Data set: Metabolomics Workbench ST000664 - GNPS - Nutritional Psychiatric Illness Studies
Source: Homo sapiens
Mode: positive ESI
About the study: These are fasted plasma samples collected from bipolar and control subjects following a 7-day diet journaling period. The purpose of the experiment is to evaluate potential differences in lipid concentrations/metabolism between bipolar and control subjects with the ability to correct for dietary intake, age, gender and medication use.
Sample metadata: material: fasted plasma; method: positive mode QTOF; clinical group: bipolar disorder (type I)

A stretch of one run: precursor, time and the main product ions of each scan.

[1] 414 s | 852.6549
(184.0731 12),(794.6025 100),(852.6525 15)

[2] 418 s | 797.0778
(184.0726 68),(185.0770 11),(186.0764 6),(608.5678 4),(625.5173 7),(651.5239 5)
(749.4982 5),(760.6030 3),(761.5878 6),(782.5569 9),(783.5667 8),(786.5934 75)
(787.5961 95),(788.5988 100),(789.6047 68),(790.6027 15),(791.6304 3),(797.0812 3)

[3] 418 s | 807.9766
(184.0737 42),(185.0769 5),(625.5125 4),(749.5037 7),(786.5963 88),(787.6000 100)
(788.6014 28)

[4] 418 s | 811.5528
(86.0983 3),(125.0007 7),(184.0732 100),(185.0760 42),(524.3683 3),(525.3710 3)
(808.9938 17)

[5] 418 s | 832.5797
(184.0733 4),(627.5310 1),(649.5125 14),(773.5005 16),(774.5968 2),(810.5948 7)
(811.5985 7),(832.5775 100)

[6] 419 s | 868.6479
(184.0734 10),(810.5963 100),(868.6484 14)

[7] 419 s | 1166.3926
(184.0737 7),(760.5801 43),(761.5897 5),(786.5951 100),(787.5986 12)

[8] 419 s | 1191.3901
(184.0733 7),(786.5957 100),(787.5984 16),(788.5955 3),(808.5775 10),(809.5852 9)
(810.5950 50),(811.5976 6),(1191.3835 7)

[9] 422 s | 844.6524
(184.0736 11),(786.5952 100),(844.6485 13)

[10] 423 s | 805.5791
(184.0738 6),(185.0748 1),(502.3245 11),(504.3011 1),(506.3575 9),(507.3583 1)
(603.5363 5),(622.4751 1),(663.4372 4),(746.4989 2),(747.5669 2),(765.4717 3)
(782.5532 1),(783.5778 1),(786.5969 7),(787.5929 2),(787.6339 1),(805.5699 100)

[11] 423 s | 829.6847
(184.0731 27),(465.3456 2),(506.3653 1),(770.5864 2),(771.6053 35),(787.5994 1)
(811.6677 3),(829.6730 100)

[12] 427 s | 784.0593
(125.0014 2),(184.0737 100),(185.0765 4),(724.4864 2),(760.5870 3),(780.5472 2)
(782.5583 3),(784.0577 3)

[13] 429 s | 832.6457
(184.0735 15),(649.5117 11),(773.5042 12),(774.5964 100),(812.6104 5)

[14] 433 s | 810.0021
(124.9987 2),(184.0738 100),(625.5261 2),(626.5125 6),(750.4999 6),(750.5252 3)
(784.6057 3),(785.6345 3),(786.5966 5),(787.6058 4),(788.6124 4),(789.6131 5)
(807.0511 2),(807.6490 6)

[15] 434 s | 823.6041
(184.0735 100),(185.0759 11),(651.5275 11),(765.6052 4),(775.5237 13),(812.6132 95)
(813.6132 6),(814.6348 3)

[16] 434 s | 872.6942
(184.0738 10),(185.0764 2),(813.6157 13),(814.6192 100)

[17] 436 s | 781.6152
(184.0733 1),(598.5499 14),(722.5399 27),(781.6141 100)

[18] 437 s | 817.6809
(184.0732 24),(758.5098 5),(759.5572 6),(759.6313 100),(817.6729 23)

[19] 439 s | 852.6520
(184.0729 11),(794.6008 100),(852.6505 23)

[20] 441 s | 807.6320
(184.0726 4),(579.5313 1),(624.5665 15),(720.5444 1),(748.5579 23),(749.5906 1)
(785.6561 1),(786.6074 1),(805.0206 1),(807.6288 100)

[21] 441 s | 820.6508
(184.0735 17),(762.5961 100)

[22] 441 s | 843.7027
(184.0735 20),(785.6473 100),(843.7013 16)

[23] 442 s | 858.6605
(184.0734 10),(799.5212 3),(800.6128 100),(858.6593 21)

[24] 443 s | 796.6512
(124.9997 3),(184.0733 100),(655.5627 69),(788.6115 3),(794.0541 5)

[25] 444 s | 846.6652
(184.0730 12),(788.6093 100),(846.6555 19)

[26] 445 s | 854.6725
(184.0732 11),(796.6168 100),(854.6646 15)

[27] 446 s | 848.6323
(184.0741 13),(185.0771 3),(789.6137 13),(790.6201 100)

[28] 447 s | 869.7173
(184.0744 17),(811.5776 2),(811.6642 100),(869.7150 12)

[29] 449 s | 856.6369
(184.0738 15),(797.6207 3),(798.6250 52),(856.6372 100)

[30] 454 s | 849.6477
(184.0742 12),(185.0772 2),(790.5286 1),(790.6185 2),(791.6232 15),(849.6519 100)

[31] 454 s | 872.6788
(184.0738 10),(814.6282 100),(872.6749 24)

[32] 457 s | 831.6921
(184.0735 31),(773.6475 67),(831.6892 100)

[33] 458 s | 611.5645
(311.2584 14),(312.2620 16),(313.2744 22),(314.2776 22),(337.2739 13),(338.2769 21)
(339.2894 15),(340.2926 18),(576.5051 100),(594.5168 9)

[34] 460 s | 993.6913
(184.0737 13),(401.1949 2),(799.6642 100),(993.6902 26)

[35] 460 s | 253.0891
(59.0641 41),(88.9384 2),(114.9521 2),(116.9691 64),(134.9792 5),(152.9897 3)
(195.0373 100),(253.0901 9)

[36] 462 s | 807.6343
(86.0980 1),(184.0729 9),(185.0744 1),(602.5674 1),(624.4965 1),(624.5690 11)
(664.4567 1),(666.5901 2),(748.4958 2),(748.5602 17),(748.6361 2),(749.6223 25)
(782.5522 1),(805.0256 1),(805.0663 1),(805.6767 1),(807.6290 100)

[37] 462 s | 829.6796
(184.0731 16),(237.0817 1),(631.6232 1),(648.6304 2),(649.6301 10),(666.6360 2)
(667.6381 20),(771.5896 1),(771.6086 2),(811.6715 1),(821.6614 1),(822.6685 1)
(823.6689 1),(829.6725 100)

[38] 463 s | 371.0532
(59.0619 12),(111.0405 2),(116.9673 29),(129.0571 2),(134.9750 4),(178.0341 2)
(184.8568 2),(195.0362 60),(232.9853 8),(252.9560 5),(268.2668 2),(268.9464 12)
(293.0141 2),(310.9987 11),(329.0113 16),(353.0314 6),(353.0494 4),(371.0553 100)

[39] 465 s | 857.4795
(116.9679 3),(184.0734 16),(195.0359 47),(799.6599 100),(857.4791 91)

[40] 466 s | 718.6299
(83.0847 2),(100.1137 26),(184.0742 21),(185.0784 3),(313.2777 1),(319.1806 1)
(319.2004 3),(320.2051 5),(321.2150 5),(376.2318 2),(577.4981 1),(577.5219 1)
(603.5277 3),(657.4792 2),(658.4700 11),(658.5010 4),(718.6290 100)

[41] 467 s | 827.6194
(184.0733 31),(185.0769 7),(186.0782 4),(253.2711 2),(264.2710 11),(265.2720 5)
(617.5878 4),(628.5993 6),(629.6025 27),(631.6363 3),(646.6110 6),(647.6110 34)
(664.6122 3),(665.6371 3),(768.5556 6),(769.5927 23),(809.6642 100),(813.6837 11)

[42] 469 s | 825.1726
(184.0737 83),(185.0781 6),(630.6168 2),(652.5969 18),(653.5991 8),(766.5480 9)
(776.5900 31),(777.5907 26),(809.6457 6),(813.6799 100),(814.6853 90),(815.6841 4)
(819.6478 6),(820.1493 5),(825.1710 24)

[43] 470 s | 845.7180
(184.0742 18),(787.6642 100),(845.7181 15)

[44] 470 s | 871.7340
(184.0740 17),(813.6790 100),(871.7325 13)

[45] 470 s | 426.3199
(118.9193 1),(162.9457 14),(180.9586 2),(184.0735 2),(222.0210 5),(240.0274 1)
(264.2683 11),(264.2886 1),(285.6854 1),(307.2067 3),(374.3804 2),(404.3181 2)
(405.8261 1),(408.3181 1),(417.3150 14),(417.8061 2),(417.8380 1),(426.3198 100)

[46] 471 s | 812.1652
(184.0734 100),(185.0767 6),(626.5825 19),(627.5345 4),(627.5856 8),(652.6106 6)
(653.5944 9),(750.5692 33),(751.5789 9),(752.5823 10),(776.5926 19),(777.5958 15)
(787.6641 53),(788.6163 5),(788.6679 53),(809.6418 89),(810.6497 76),(812.1658 23)

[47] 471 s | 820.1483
(184.0730 4),(586.5905 3),(604.6115 2),(605.6081 2),(606.6053 1),(631.6462 1)
(636.6024 1),(653.6220 1),(760.5444 1),(761.5762 5),(761.6086 2),(762.6003 11)
(790.1017 1),(790.6099 9),(791.1196 1),(804.5840 1),(817.4960 1),(820.1487 100)

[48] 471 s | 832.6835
(184.0738 13),(612.6052 2),(649.5200 2),(670.6362 3),(773.4982 3),(774.6324 100)

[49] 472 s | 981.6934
(184.0734 13),(787.6642 100),(981.6900 22)

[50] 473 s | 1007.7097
(184.0737 13),(813.6810 100),(1007.7072 23)

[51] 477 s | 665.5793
(59.0630 20),(339.2865 5),(340.2971 6),(341.2914 4),(342.3006 3),(363.2855 3)
(366.3048 2),(368.3281 2),(370.3581 3),(440.2006 3),(553.3397 6),(609.3889 8)
(630.5351 18),(647.6028 2),(647.6245 4),(648.3704 3),(648.5476 21),(665.5811 100)

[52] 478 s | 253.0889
(59.0634 44),(88.9374 3),(114.9534 2),(116.9686 66),(134.9798 6),(195.0364 100)
(253.0897 14)

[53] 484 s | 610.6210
(59.0638 9),(81.0696 2),(121.1010 2),(263.2361 2),(311.2562 12),(311.2739 3)
(313.2763 25),(337.2737 23),(339.2893 21),(355.0692 11),(552.4158 9),(575.5031 100)
(593.5071 16),(610.6123 64)

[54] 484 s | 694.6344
(100.1134 33),(321.2072 5),(322.2119 4),(579.5305 100),(634.4766 12),(677.5071 3)
(694.6260 97)

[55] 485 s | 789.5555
(116.9681 4),(184.0743 74),(185.0772 7),(186.0779 3),(195.0367 100),(789.5483 14)

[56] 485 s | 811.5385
(184.0742 31),(185.0782 2),(217.0179 37),(262.2533 6),(263.2572 4),(612.6062 2)
(613.6113 6),(617.5096 100),(628.5908 7),(630.6177 4),(631.6220 21),(649.6227 4)
(752.5793 12),(793.6694 52),(801.6778 3)

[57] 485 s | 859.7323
(184.0734 19),(801.6796 100),(859.7240 18)

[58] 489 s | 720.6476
(83.0873 2),(100.1133 24),(184.0758 3),(262.2483 1),(319.1964 1),(320.1958 1)
(321.2125 5),(322.2122 4),(339.2057 1),(339.2244 1),(399.3241 1),(579.5323 21)
(600.4790 1),(602.5840 1),(603.5891 7),(621.6077 1),(660.4952 11),(720.6465 100)

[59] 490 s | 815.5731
(116.9673 3),(184.0734 100),(185.0770 14),(186.0777 5),(195.0364 82),(797.6786 4)
(815.5688 20)

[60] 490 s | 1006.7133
(184.0746 4),(219.1746 14),(220.1794 5),(255.1387 11),(256.1419 4),(311.2014 17)
(312.2040 10),(367.2580 4),(411.0456 8),(765.4398 4),(812.6116 44),(821.4879 9)
(876.5378 4),(877.5521 20),(933.6106 31),(989.6882 4),(989.7667 4),(1006.7012 100)

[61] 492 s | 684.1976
(73.0497 1),(147.0650 1),(207.0331 2),(221.0850 5),(225.0414 1),(267.0010 2)
(281.0496 3),(295.1133 1),(324.9888 1),(341.0181 18),(355.0706 11),(359.0289 1)
(400.9870 2),(429.0891 27),(475.0002 1),(489.0455 1),(681.9893 1),(684.2026 100)

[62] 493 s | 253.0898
(59.0637 41),(88.9373 2),(114.9522 2),(116.9687 69),(134.9798 6),(152.9892 2)
(195.0371 100),(253.0908 10)

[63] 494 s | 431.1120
(116.9681 17),(134.9760 3),(152.9870 2),(195.0356 68),(237.0822 100)

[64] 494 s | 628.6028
(262.2526 23),(264.2673 8),(280.2617 5),(327.2957 2),(328.2856 2),(328.3005 2)
(329.2923 2),(339.2780 2),(340.2915 3),(341.2983 4),(355.3144 2),(415.2607 2)
(439.3657 2),(593.5378 24),(593.5833 3),(598.5921 2),(610.5884 4),(628.5967 100)

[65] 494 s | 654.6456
(59.0630 22),(60.0555 1),(262.2554 7),(313.2749 1),(339.2767 2),(397.2862 3)
(581.2349 1),(596.6215 2),(637.2877 2),(637.4998 1),(654.6490 100)

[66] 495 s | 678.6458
(59.0628 13),(262.2499 2),(379.2774 2),(381.2972 6),(383.3097 5),(405.2981 5)
(407.3153 12),(463.3814 1),(519.4395 2),(545.4557 1),(573.4807 10),(573.5128 1)
(601.5215 1),(602.5914 5),(661.4503 2),(661.5236 1),(661.5441 1),(678.6511 100)

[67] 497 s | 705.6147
(59.0635 28),(60.0649 1),(184.0663 1),(184.0752 2),(185.0789 3),(407.3058 2)
(407.3181 1),(408.3116 5),(600.5063 1),(627.0028 1),(688.5550 5),(705.6094 100)

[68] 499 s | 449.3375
(59.0634 96),(195.0344 23),(196.0433 6),(197.0385 13),(253.0907 14),(254.0944 7)
(255.0999 10),(255.2845 8),(272.9770 9),(373.0577 7),(410.3307 13),(410.8379 6)
(419.3401 24),(419.8348 12),(420.3298 7),(428.3438 34),(428.8317 12),(449.3398 100)

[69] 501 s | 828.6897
(184.0739 18),(185.0759 2),(264.2684 2),(618.6136 1),(630.6159 7),(632.6345 1)
(648.6285 7),(666.6392 1),(770.5963 1),(779.6201 1),(780.6141 1),(810.6774 23)
(815.6962 3),(816.6965 2),(817.7075 2),(818.7092 2),(826.0284 1),(828.6919 100)

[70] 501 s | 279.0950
(98.9764 64),(116.9855 2),(121.0294 3),(149.0236 58),(154.0803 2),(158.9961 45)
(159.0343 25),(173.0564 3),(177.0073 7),(177.0414 2),(183.0369 3),(201.0467 43)
(205.0889 4),(219.0154 8),(219.0557 17),(219.0851 3),(262.1832 2),(279.0928 100)

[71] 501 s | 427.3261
(118.9190 2),(136.9303 2),(162.9455 16),(180.9522 1),(184.0786 2),(222.0219 6)
(232.9867 3),(240.0341 2),(264.2665 10),(295.2005 2),(308.2158 1),(324.3254 1)
(344.9855 1),(376.3945 1),(397.7862 2),(418.3220 20),(418.8235 3),(427.3264 100)

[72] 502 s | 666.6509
(59.0630 7),(264.2640 1),(282.2778 3),(311.3010 2),(337.2738 3),(339.2858 1)
(340.2988 1),(341.3064 2),(369.3503 15),(590.5881 1),(606.9673 2),(630.6038 3)
(631.5546 13),(648.6226 19),(649.5030 1),(649.5616 2),(664.4903 2),(666.6432 100)

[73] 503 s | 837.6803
(654.6129 12),(778.6053 24),(834.9813 1),(837.6765 100)

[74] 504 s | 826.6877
(184.0733 28),(654.6121 12),(768.5881 3),(778.6074 26),(779.6110 3),(815.6964 100)
(816.6963 9)
